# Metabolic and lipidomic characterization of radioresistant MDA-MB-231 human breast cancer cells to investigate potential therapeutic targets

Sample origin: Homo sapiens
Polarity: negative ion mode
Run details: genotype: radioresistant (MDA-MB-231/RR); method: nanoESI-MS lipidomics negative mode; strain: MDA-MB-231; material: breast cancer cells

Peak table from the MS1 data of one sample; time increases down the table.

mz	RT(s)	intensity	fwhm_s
551.1	93	3.7e3	6
568.2	93	5.5e3	7
1040.7	93	4.2e3	5
581.3	93	3.8e3	16
1061.5	93	2.9e3	1
616.0	93	6.8e3	7
616.3	93	6.3e3	5
611.9	93	5.8e3	7
559.8	93	5.5e3	1
775.6	93	3.4e3	4
775.8	93	3.3e3	2
579.7	93	2.7e3	2
759.5	93	5.0e3	2
748.8	93	4.6e3	2
589.0	93	4.3e3	5
595.7	93	3.8e3	5
762.4	93	3.5e3	6
745.6	93	2.8e3	3
597.3	93	4.3e3	10
599.9	93	3.8e3	5
580.7	93	3.5e3	5
618.2	93	3.2e3	5
1088.6	93	3.1e3	5
632.6	94	3.9e3	3
599.4	94	3.1e3	4
607.2	94	6.4e3	5
538.2	94	6.1e3	1
809.1	94	4.4e3	9
589.9	94	4.2e3	2
577.5	94	3.5e3	2
540.1	94	3.5e3	6
758.6	94	3.3e3	2
539.5	94	5.3e3	1
761.7	94	4.4e3	2
508.6	94	3.7e3	3
634.2	94	2.9e3	9
612.8	94	5.5e3	9
819.5	94	3.3e3	5
766.6	94	3.0e3	6
766.6	94	2.9e3	8
